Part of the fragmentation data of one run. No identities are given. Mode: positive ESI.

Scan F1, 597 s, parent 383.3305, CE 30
<mzs>57.5426 60.0934 132.3942 166.1988 225.7025 340.9783 383.3308</mzs>
<intensities>0.28 0.27 0.28 0.25 0.26 0.27 1.00</intensities>

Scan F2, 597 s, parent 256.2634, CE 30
<mzs>51.9078 52.3324 73.8418 89.9424 140.5243 256.2632</mzs>
<intensities>0.20 0.18 0.16 0.19 0.16 1.00</intensities>

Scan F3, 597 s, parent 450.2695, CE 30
<mzs>67.9662 151.0332 208.8424 394.3669</mzs>
<intensities>0.98 0.90 0.94 1.00</intensities>

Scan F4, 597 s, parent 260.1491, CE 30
<mzs>52.7966 64.7746 70.5615 97.0648</mzs>
<intensities>0.89 1.00 0.97 0.84</intensities>

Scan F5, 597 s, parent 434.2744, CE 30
<mzs>53.5935 72.5704 88.1116 133.6658 235.6521</mzs>
<intensities>0.53 0.54 1.00 0.69 0.60</intensities>

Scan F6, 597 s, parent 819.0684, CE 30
<mzs>86.0961 88.0618 146.9817 157.0705 184.0729 421.8472 634.4828 635.4925 744.3682</mzs>
<intensities>0.09 0.04 0.20 0.05 1.00 0.04 0.05 0.22 0.05</intensities>

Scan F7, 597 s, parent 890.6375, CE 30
<mzs>124.9996 184.0732 185.0765 832.5840</mzs>
<intensities>0.01 1.00 0.01 0.05</intensities>

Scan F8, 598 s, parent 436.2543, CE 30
<mzs>66.7755 74.8234 77.2661 149.0235 157.8413</mzs>
<intensities>0.52 0.54 0.60 1.00 0.58</intensities>

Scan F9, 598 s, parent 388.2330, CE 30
<mzs>88.1117 94.9752 115.8983 359.6857</mzs>
<intensities>1.00 0.55 0.47 0.61</intensities>

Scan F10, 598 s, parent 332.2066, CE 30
<mzs>78.2945 84.7051 122.7081 159.7361 238.5700</mzs>
<intensities>0.80 0.84 0.90 1.00 0.79</intensities>

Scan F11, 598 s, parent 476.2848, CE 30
<mzs>53.0866 59.7525 62.9507 64.2150 71.5093 72.6431 108.1051 355.9164</mzs>
<intensities>0.78 0.77 1.00 0.81 0.96 0.91 0.83 0.84</intensities>

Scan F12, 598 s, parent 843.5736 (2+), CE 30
<mzs>184.0731 316.3530 647.3961 1041.6724 1180.8718</mzs>
<intensities>1.00 0.20 0.22 0.22 0.21</intensities>

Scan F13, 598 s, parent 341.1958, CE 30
<mzs>123.8669 234.9611 310.9172</mzs>
<intensities>1.00 1.00 0.95</intensities>

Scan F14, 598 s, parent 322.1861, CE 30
<mzs>54.6472 55.3251 65.7696 97.0650 122.1835</mzs>
<intensities>0.97 0.95 0.84 1.00 0.92</intensities>

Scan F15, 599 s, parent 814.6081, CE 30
<mzs>184.0730 318.8942 551.3865 789.4293</mzs>
<intensities>1.00 0.07 0.07 0.08</intensities>

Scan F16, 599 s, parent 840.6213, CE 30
<mzs>163.8944 164.8023 184.0530 184.0730 313.7830 341.3075 782.5703</mzs>
<intensities>0.02 0.02 0.02 1.00 0.03 0.03 0.06</intensities>

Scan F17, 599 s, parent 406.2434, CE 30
<mzs>60.5964 104.3112 213.4587 314.8474 372.2241</mzs>
<intensities>0.79 0.85 1.00 0.97 0.79</intensities>

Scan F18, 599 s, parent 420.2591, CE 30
<mzs>55.2113 89.4192</mzs>
<intensities>0.84 1.00</intensities>

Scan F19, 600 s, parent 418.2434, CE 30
<mzs>53.0755 57.5624 58.3472 70.2631 102.9073 115.1782</mzs>
<intensities>0.95 0.92 0.97 1.00 0.99 0.84</intensities>

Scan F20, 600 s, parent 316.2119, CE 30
<mzs>55.7204 61.0999 81.2991 220.2504</mzs>
<intensities>0.87 0.77 1.00 0.86</intensities>

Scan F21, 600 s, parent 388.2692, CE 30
<mzs>84.3063 88.1119 109.0415 131.5043 178.8391</mzs>
<intensities>1.00 0.93 0.94 0.87 0.84</intensities>

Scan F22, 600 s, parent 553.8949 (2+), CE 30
<mzs>164.3451 600.3134</mzs>
<intensities>1.00 0.84</intensities>

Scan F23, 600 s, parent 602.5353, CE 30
<mzs>66.9518 71.1166 88.3531 450.1615</mzs>
<intensities>0.98 0.90 0.95 1.00</intensities>

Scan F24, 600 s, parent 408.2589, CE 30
<mzs>61.4410 71.9402 123.2749 123.5898 175.9070 325.0874 367.6440</mzs>
<intensities>0.91 0.90 0.76 0.85 0.78 1.00 0.86</intensities>

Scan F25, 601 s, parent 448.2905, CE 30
<mzs>88.1121 269.3278</mzs>
<intensities>1.00 0.51</intensities>

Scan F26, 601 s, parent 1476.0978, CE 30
<mzs>184.0730 185.0764 220.1588 224.9881 313.2728 314.2775 597.4854 598.4902 732.5481 733.5595 744.5590 849.1856</mzs>
<intensities>1.00 0.06 0.02 0.02 0.13 0.03 0.25 0.21 0.03 0.04 0.03 0.02</intensities>

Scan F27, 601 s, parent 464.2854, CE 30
<mzs>72.7056 103.3990 104.9525</mzs>
<intensities>0.90 1.00 0.82</intensities>

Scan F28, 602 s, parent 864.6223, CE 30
<mzs>109.9393 184.0729 198.8658 250.9747 347.3461 423.6614</mzs>
<intensities>0.08 1.00 0.09 0.09 0.07 0.08</intensities>

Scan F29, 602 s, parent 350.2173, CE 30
<mzs>54.2243 57.3755 60.1229 63.2121 81.1848 105.3705 210.0215 281.0606 328.5246</mzs>
<intensities>0.84 0.83 0.82 0.84 0.83 0.85 0.99 1.00 0.92</intensities>

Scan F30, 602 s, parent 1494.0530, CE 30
<mzs>184.0730 185.0770 265.9050 756.5516 757.5598 1279.5471</mzs>
<intensities>1.00 0.07 0.02 0.06 0.05 0.02</intensities>

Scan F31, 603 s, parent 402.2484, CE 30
<mzs>55.7399 58.4850 68.5495 168.4142 238.3585</mzs>
<intensities>0.84 0.73 0.82 0.94 1.00</intensities>

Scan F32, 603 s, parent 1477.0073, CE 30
<mzs>152.1311 159.1166 179.9261 184.0730 185.0767 272.7771 283.1665 311.2495 313.2733 314.2776 318.3293 452.3781 597.4873 597.6049 598.4907 599.4973 732.5612 744.5503</mzs>
<intensities>0.03 0.05 0.03 1.00 0.07 0.03 0.03 0.03 0.40 0.09 0.03 0.03 0.81 0.05 0.58 0.04 0.04 0.04</intensities>

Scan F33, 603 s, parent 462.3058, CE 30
<mzs>90.0977 91.0806 124.0243 245.8364 391.2476</mzs>
<intensities>0.98 0.79 0.88 1.00 0.97</intensities>

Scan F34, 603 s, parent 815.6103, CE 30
<mzs>86.0963 146.9815 146.9951 184.0727 185.0775 611.5046 633.4851 757.4851</mzs>
<intensities>0.20 0.78 0.11 1.00 0.18 0.18 0.99 0.35</intensities>

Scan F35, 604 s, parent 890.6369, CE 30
<mzs>98.0536 184.0725 246.1142 478.5064 766.4442</mzs>
<intensities>0.21 1.00 0.22 0.22 0.23</intensities>

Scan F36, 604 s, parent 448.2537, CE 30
<mzs>260.5594 264.8196 324.6731</mzs>
<intensities>0.93 1.00 0.96</intensities>

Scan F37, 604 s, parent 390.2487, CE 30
<mzs>69.0650 149.0231 203.1908 266.8118 315.3620 354.3744</mzs>
<intensities>0.16 1.00 0.15 0.19 0.18 0.24</intensities>

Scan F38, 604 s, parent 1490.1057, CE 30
<mzs>184.0730 185.0764 186.0778 624.5037 722.9928 744.5341 745.5564 746.5607 1157.1954</mzs>
<intensities>1.00 0.19 0.05 0.02 0.02 0.02 0.06 0.04 0.02</intensities>

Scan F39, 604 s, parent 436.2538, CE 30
<mzs>100.1099 133.2878 144.3649 320.2433 408.5328 416.3670</mzs>
<intensities>0.93 0.95 1.00 0.97 0.90 0.94</intensities>

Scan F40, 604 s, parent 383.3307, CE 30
<mzs>76.0415 134.1170 361.3712 383.3315</mzs>
<intensities>0.19 0.17 0.18 1.00</intensities>

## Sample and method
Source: Caenorhabditis elegans
MS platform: Thermo Orbitrap ID-X Tribrid
Genotype: wild type
Medium: NGM plates with OP50, 51 mM NaCl
Method: positive mode lipidomics, C18
Time: day 1 adult
Material: whole worms (day 1 adults)
Sample: sample source: C.Elegans tissue
Dataset: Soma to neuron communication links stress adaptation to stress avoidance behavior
